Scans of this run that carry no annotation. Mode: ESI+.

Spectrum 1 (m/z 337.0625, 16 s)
ions = {62.9823: 32, 72.0812: 14, 80.9482: 24, 132.0034: 153, 138.0527: 75, 146.0191: 63, 160.0349: 31, 164.0299: 24, 175.0457: 82, 178.0090: 53, 189.0615: 15, 203.0770: 144, 204.0247: 283, 217.0565: 56, 221.0532: 18, 221.0878: 56, 233.0514: 57, 235.0666: 16, 247.0670: 60, 261.0463: 35, 279.0569: 153, 337.0625: 999}

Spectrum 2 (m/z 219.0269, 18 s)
ions = {62.9821: 26, 72.0811: 32, 80.9481: 37, 82.9452: 999, 85.0286: 32, 86.0965: 36, 90.9769: 339, 98.9191: 21, 98.9757: 115, 116.0712: 26, 116.9861: 76, 130.0502: 63, 130.1227: 73, 134.9965: 28, 159.0512: 70, 177.0605: 26, 219.0279: 43}

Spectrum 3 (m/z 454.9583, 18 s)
ions = {71.9165: 36, 80.9482: 498, 82.9452: 59, 96.9223: 222, 98.8895: 40, 98.9190: 59, 135.0033: 85, 141.0150: 41, 166.9657: 43, 244.8715: 39, 257.1024: 43, 273.9251: 41, 275.0549: 36, 341.0760: 45, 351.3934: 36, 381.0239: 76, 396.9920: 999, 418.9825: 795}

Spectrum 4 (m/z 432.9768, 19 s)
ions = {57.0101: 38, 68.0463: 43, 80.9482: 607, 82.9452: 315, 87.9265: 41, 198.8623: 76, 359.0435: 59, 396.9960: 999}

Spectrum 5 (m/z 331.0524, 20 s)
ions = {56.9648: 300, 125.1075: 104, 142.0178: 70, 144.0335: 67, 164.0233: 108, 172.0285: 64, 181.0648: 117, 183.0439: 48, 199.0755: 255, 200.0232: 73, 201.0548: 67, 213.0547: 45, 217.0863: 105, 225.0550: 665, 231.0661: 65, 243.0658: 643, 251.0347: 57, 261.0761: 120, 269.0450: 349, 287.0555: 928, 305.0660: 310, 331.0516: 999}

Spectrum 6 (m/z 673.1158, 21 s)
ions = {91.8846: 56, 121.0492: 33, 162.0078: 32, 199.9908: 98, 204.0250: 93, 217.0552: 32, 279.0551: 48, 315.0801: 591, 337.0626: 999, 359.0433: 46, 381.0276: 353}

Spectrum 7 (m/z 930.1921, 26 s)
ions = {65.0752: 29, 132.0659: 207, 160.0609: 952, 293.0985: 999, 551.3056: 33, 710.3749: 34, 781.0944: 36}

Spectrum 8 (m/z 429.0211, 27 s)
ions = {63.9918: 59, 78.9920: 56, 96.8970: 56, 138.8182: 58, 189.8954: 63, 225.0554: 197, 231.0631: 71, 243.0663: 295, 269.0464: 115, 287.0549: 336, 305.0667: 187, 331.0459: 999, 368.7692: 64}

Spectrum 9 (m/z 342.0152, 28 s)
ions = {58.0657: 64, 73.9566: 57, 91.8814: 63, 91.8860: 116, 99.0919: 76, 112.9230: 56, 186.0453: 62, 228.0560: 71, 235.1404: 60, 254.0344: 78, 298.0245: 112, 342.0158: 999}

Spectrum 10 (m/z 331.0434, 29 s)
ions = {56.9654: 401, 91.8833: 56, 125.1078: 109, 128.0020: 62, 130.0179: 61, 142.0179: 66, 164.0234: 104, 172.0284: 54, 181.0657: 107, 199.0761: 262, 200.0235: 58, 201.0549: 98, 217.0873: 111, 225.0552: 705, 243.0657: 686, 243.0890: 54, 251.0354: 76, 261.0768: 128, 269.0449: 410, 287.0555: 999, 305.0663: 415, 331.0483: 575}

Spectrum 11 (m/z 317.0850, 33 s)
ions = {63.0383: 42, 73.9049: 49, 115.9889: 43, 231.0560: 187, 289.0621: 199, 299.9175: 60, 317.0856: 999}

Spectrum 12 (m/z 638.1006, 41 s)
ions = {91.8801: 74, 91.8850: 94, 122.9248: 58, 132.0660: 306, 160.0609: 999, 277.2843: 54, 293.0988: 629}

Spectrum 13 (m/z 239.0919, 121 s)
ions = {63.9202: 29, 69.0450: 34, 84.9600: 68, 165.0551: 67, 179.0705: 875, 193.0863: 999, 221.0815: 79, 239.0904: 617}

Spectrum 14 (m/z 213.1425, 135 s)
ions = {60.0752: 13, 129.0480: 181, 131.0273: 66, 145.0431: 307, 149.9404: 27, 178.0540: 15, 179.0997: 34, 195.1314: 196, 197.1107: 74, 213.1423: 999}

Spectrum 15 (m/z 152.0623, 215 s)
ions = {70.9422: 153, 92.9006: 223, 110.9108: 50, 111.9688: 261, 129.9794: 96, 133.9271: 122, 152.0623: 999}

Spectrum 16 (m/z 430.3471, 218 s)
ions = {58.9751: 25, 71.0423: 26, 91.8844: 80, 103.8713: 27, 183.1166: 35, 216.1836: 48, 217.1904: 43, 245.1530: 67, 245.2222: 51, 341.2791: 69, 358.2843: 259, 359.2892: 999, 359.3342: 47, 377.3000: 406}

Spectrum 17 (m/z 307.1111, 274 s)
ions = {58.9180: 51, 72.9374: 120, 90.9479: 107, 111.9849: 194, 113.9640: 654, 129.9951: 81, 130.8584: 64, 131.9746: 252, 148.9912: 72, 179.0525: 165, 261.9514: 67, 266.0829: 470, 284.0946: 999}

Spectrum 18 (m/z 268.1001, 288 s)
ions = {70.9584: 85, 72.9376: 130, 88.9692: 70, 90.9479: 109, 102.9472: 37, 113.9642: 81, 116.9635: 55, 126.9841: 57, 128.9638: 43, 130.9791: 57, 141.0002: 37, 142.9797: 41, 151.0210: 42, 172.9896: 41, 179.0525: 205, 220.8840: 68, 221.0494: 37, 225.0579: 46, 243.0682: 180, 245.0845: 159, 263.0947: 999, 268.1002: 152}

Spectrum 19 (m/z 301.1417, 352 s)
ions = {57.0268: 26, 69.0802: 33, 70.0655: 39, 90.9184: 37, 100.8962: 40, 112.0998: 264, 138.8248: 40, 150.9094: 40, 209.8917: 43, 217.0285: 61, 226.8939: 69, 236.8787: 102, 254.8888: 115, 301.1415: 999}

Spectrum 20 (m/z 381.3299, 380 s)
ions = {62.9849: 38, 63.0947: 45, 129.0477: 97, 145.0430: 179, 163.0884: 53, 351.0139: 46, 363.3245: 62, 381.3300: 999}

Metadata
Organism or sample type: Homo sapiens
MS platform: Q Exactive
Study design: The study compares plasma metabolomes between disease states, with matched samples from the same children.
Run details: method: C18 reverse phase, positive mode, Q Exactive; material: blood plasma; clinical group: Kawasaki disease, acute illness; extract: methanol-water 4:1
Study: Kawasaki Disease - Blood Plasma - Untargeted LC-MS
